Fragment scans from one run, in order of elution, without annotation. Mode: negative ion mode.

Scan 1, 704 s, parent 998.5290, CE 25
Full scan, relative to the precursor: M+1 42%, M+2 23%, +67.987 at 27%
mz	110.9329	112.9840	303.2307	311.2941	339.0090	794.5665	862.5563	947.6321
int	9	49	100	48	8	91	14	10

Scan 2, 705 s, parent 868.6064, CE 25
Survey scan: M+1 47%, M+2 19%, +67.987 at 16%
mz	96.9584	112.9838	144.8891	331.2629	808.6150
int	4	100	2	26	11

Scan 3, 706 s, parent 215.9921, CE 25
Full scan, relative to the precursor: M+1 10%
mz	144.0072	215.9920
int	2	100

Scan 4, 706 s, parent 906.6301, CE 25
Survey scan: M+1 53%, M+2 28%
mz	112.9837	283.2635	307.2620	770.4202	770.5671	838.5554	906.6304
int	1	3	9	1	6	1	100

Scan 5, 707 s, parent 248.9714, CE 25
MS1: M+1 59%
mz	112.9839	180.9104	198.9184	229.8506	248.9714
int	52	5	1	2	100

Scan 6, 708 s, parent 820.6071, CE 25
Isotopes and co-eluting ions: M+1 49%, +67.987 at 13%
mz	144.8919	191.2336	205.0850	250.3079	255.2313	268.2715	269.2463	279.2356	283.2621	297.2774	303.2307	305.2466	311.2910	329.2485	466.7140	760.5826
int	7	6	7	6	100	6	46	7	39	76	21	17	10	10	6	94

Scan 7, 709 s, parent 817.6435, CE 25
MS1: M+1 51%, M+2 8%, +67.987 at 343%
mz	78.9574	168.0414	757.6190
int	4	14	100

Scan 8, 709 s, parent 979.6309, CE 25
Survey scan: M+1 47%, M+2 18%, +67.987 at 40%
mz	112.9839	180.9712	197.9264	783.6317
int	100	9	2	17

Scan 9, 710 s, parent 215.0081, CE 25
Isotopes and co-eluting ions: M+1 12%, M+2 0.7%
mz	215.0079	215.0468	215.0574
int	100	1	1

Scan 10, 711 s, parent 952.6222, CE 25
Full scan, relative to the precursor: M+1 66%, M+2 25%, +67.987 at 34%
mz	101.0137	112.9839	125.8571	345.2309	482.2995	884.5348
int	5	100	5	5	5	5

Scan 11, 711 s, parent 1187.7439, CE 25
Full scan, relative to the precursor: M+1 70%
mz	78.9573	152.9940	191.9797	279.2307	281.2475	332.7995	353.2058	415.2234	433.2310	435.2473	695.4604	696.4711	697.4739	978.7673	1045.0430	1142.0535	1187.7463
int	16	100	4	50	12	5	5	17	25	12	13	5	7	5	7	6	21

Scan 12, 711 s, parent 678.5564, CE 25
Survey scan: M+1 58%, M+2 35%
mz	98.2591	113.9002	133.2032	301.5486	569.4918
int	89	82	76	100	87

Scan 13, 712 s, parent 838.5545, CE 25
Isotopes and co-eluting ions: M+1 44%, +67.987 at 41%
mz	140.0100	279.2310	281.2466	283.2620	307.2622	309.2788	311.2932	331.2641	508.3391	770.5662	838.5447
int	3	100	2	4	9	2	35	2	5	52	2

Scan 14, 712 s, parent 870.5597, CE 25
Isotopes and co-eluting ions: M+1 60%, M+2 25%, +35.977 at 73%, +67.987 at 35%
mz	96.9582	112.9837	196.0359	224.0159	283.2416	327.1958	327.2305	421.9594	474.3320	492.3408	503.3918	646.6396	802.5714
int	25	10	4	3	36	2	100	4	8	28	3	3	70

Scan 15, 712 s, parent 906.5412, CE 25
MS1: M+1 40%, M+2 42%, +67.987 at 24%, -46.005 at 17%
mz	110.9268	126.9037	150.1942	209.9763	279.2309	284.7909	307.2617	311.2933	444.3665	506.1375	508.3374	770.5662	838.5417
int	7	11	8	7	100	7	13	41	7	8	9	78	12

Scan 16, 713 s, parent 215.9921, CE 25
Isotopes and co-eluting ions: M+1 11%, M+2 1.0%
mz	144.0072	215.9917
int	2	100

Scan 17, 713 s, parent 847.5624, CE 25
mz	110.9299	168.0419	180.7842	187.0952	267.2307	281.2115	281.2467	282.2503	283.2623	284.2646	295.2623	296.2659	297.2776	298.2812	331.2163	331.2620	332.2655	354.0739	447.3009	464.3118	465.3134	522.3531	778.5691	779.5743	786.6017	787.6019
int	2	5	2	2	4	2	100	27	5	3	23	7	29	10	4	70	48	2	3	6	5	5	5	38	18	44

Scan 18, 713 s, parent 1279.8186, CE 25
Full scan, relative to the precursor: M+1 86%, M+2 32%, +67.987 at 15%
mz	84.9044	87.0070	237.1988	242.7814	306.0813	388.1779	389.6813	1279.8271
int	12	31	12	14	100	14	12	58

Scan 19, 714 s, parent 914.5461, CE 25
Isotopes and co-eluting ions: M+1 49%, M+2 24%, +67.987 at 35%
mz	110.9320	112.9839	123.9307	173.8754	203.8680	228.9046	331.2619	464.3103	584.1297	663.0967	778.5731	846.5555
int	2	28	3	3	3	4	100	13	3	3	70	8

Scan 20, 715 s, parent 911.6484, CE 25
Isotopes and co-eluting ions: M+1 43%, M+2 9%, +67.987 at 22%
mz	89.0197	112.9841	180.9418	283.2642	351.7051	355.9539	359.2935	360.2958	630.3575	850.6208	851.6263
int	9	56	10	39	9	9	100	49	10	17	43

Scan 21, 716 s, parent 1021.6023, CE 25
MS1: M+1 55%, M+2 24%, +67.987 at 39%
mz	110.9285	112.9838	189.0662	248.9571	395.1963	757.1227	768.1804
int	6	100	7	7	6	6	8

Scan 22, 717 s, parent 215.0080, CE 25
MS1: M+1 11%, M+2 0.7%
mz	214.9581	215.0079
int	1	100

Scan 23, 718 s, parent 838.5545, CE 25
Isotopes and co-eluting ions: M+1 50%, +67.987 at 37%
mz	126.9035	178.8090	279.2307	283.2624	290.2531	303.2305	307.2626	311.2941	331.2616	332.0237	344.7635	523.8373	770.5685
int	17	5	100	18	5	22	38	34	12	6	6	6	63

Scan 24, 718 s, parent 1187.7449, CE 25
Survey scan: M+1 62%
mz	78.9573	152.9939	165.1496	171.0044	279.2312	281.2470	415.2221	417.2393	433.2334	435.2471	697.4758	1187.7452
int	20	100	4	5	55	24	27	7	55	7	20	30

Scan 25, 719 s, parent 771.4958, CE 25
mz	112.9341	126.9032	140.0103	159.8999	201.8495	218.8926	231.7396	279.2311	280.2346	283.2625	284.2651	307.2616	308.2651	311.2937	312.2984
int	3	100	4	3	3	3	3	68	31	9	7	28	11	19	8

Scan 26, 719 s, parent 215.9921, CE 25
mz	144.0070	215.9918
int	2	100

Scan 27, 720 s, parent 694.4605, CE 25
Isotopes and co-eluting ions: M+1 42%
mz	126.9032
int	100

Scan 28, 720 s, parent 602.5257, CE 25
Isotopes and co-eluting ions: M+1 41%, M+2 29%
mz	87.6532	98.2676	107.2410	113.4074	180.4079	301.5167	301.5587	462.0612
int	33	37	27	35	32	51	100	28

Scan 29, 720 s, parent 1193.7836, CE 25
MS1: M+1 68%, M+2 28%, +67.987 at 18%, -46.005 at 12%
mz	101.0229	262.0919	382.9030	617.0433	617.7202	944.6937	1004.9555	1118.8788	1147.7722
int	22	22	16	16	16	32	18	17	100

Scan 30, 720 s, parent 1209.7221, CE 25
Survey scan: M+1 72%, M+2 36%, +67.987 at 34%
mz	152.9942	230.8837	279.2307	281.2458	415.2206	431.4529	591.2050	771.5156	855.4634	1016.3578	1209.7355
int	46	12	53	39	19	11	44	13	14	11	100

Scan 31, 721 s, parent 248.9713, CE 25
mz	112.9838	136.9082	180.9114	248.9713
int	65	2	6	100

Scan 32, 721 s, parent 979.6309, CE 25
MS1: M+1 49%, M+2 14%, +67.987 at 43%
mz	112.9837	180.9711	258.9211	381.3561	437.3190	490.1092	686.5198	783.6299
int	100	12	7	6	6	6	6	16

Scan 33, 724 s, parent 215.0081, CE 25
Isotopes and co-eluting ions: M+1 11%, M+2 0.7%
mz	215.0079	215.0572
int	100	1

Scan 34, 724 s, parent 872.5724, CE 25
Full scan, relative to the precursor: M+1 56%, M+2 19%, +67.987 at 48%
mz	112.9839	168.0173	279.2298	283.2409	325.3081	327.2308	356.7205	476.3445	494.3612	804.5859	812.6149
int	24	10	35	38	14	100	7	9	23	84	17

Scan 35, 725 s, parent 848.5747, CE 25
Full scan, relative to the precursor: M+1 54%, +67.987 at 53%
mz	170.0520	202.8815	279.2324	331.2620	448.3155	466.3255	780.5850	787.6329	788.6308	800.3480
int	2	2	4	100	3	11	50	3	7	3

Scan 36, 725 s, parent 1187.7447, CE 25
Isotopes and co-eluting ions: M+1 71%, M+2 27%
mz	78.9574	152.9940	171.0045	189.0229	234.9555	279.2312	281.2462	317.9720	415.2241	417.2383	433.2331	435.2494	489.2584	569.2236	697.4777	893.3233	1187.7443
int	27	100	4	3	2	55	26	2	24	4	63	4	5	2	26	2	31

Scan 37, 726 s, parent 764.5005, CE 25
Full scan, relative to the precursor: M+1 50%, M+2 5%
mz	126.9031	197.1975	255.2313	256.2346	281.2451	303.2296	329.2432
int	100	2	3	3	3	10	2

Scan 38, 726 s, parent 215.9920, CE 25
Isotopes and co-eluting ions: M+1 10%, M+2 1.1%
mz	144.0072	215.9914
int	2	100

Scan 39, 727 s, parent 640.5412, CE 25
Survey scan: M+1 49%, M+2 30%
mz	80.4130	126.2044	162.3652	227.7587	227.7803	301.5538
int	59	65	53	100	64	78

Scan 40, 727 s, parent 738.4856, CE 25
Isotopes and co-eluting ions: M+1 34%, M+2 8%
mz	126.9032	255.2298	303.2309
int	100	2	5

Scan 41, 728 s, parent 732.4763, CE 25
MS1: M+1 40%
mz	126.9032	226.7373	255.2306	269.2462
int	100	3	3	2

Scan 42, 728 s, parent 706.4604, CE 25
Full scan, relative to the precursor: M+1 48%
mz	126.9031
int	100

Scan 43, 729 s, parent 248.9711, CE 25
mz	112.9839	136.9084	180.9105	248.9713
int	57	1	6	100

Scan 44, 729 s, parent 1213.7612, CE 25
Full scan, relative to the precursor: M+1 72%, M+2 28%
mz	78.9573	101.8828	152.9938	279.2308	307.2620	333.8186	415.2240	433.2325	493.0211	723.4894	759.1888	1213.7640
int	24	8	100	46	26	8	19	58	9	28	9	37

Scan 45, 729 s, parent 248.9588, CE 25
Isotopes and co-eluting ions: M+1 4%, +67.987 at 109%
mz	112.9838	136.9082	180.9107
int	100	3	11

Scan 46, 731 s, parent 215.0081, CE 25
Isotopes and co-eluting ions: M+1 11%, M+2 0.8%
mz	214.9593	214.9690	215.0079	215.0562
int	1	1	100	1

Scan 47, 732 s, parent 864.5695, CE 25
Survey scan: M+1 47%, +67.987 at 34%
mz	166.8769	201.9221	227.2516	281.2462	283.2615	305.2469	309.2779	311.2937	333.2775	464.3077	560.4691	728.5559	796.5798
int	7	8	21	53	33	68	25	28	100	8	8	68	61

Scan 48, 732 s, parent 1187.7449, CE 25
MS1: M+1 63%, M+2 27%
mz	78.9574	112.9835	152.9939	279.2301	281.2457	415.2234	417.2359	433.2333	697.4772	912.4505	1187.7388
int	29	10	100	47	25	25	7	63	19	8	31

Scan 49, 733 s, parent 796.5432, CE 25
mz	80.9499	126.9034	140.0105	196.0362	281.2109	281.2463	283.2623	305.2463	309.2787	311.2905	333.2320	333.2778	333.3240	446.3014	464.3139	480.3055	728.5555
int	3	3	4	4	4	95	38	35	12	11	2	100	3	3	7	6	39

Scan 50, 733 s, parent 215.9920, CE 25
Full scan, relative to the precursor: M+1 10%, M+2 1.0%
mz	144.0071	215.9916
int	2	100

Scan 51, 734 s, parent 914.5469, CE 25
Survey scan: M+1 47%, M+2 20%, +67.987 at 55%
mz	112.9840	157.8590	259.2412	303.2307	474.3329	492.3444	573.8299	582.2468	778.5713	846.5567
int	8	3	4	100	5	12	2	2	69	5

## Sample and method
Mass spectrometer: Thermo Q Exactive Plus Orbitrap
Method: negative mode, reversed phase C18
Run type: pooled QC
Run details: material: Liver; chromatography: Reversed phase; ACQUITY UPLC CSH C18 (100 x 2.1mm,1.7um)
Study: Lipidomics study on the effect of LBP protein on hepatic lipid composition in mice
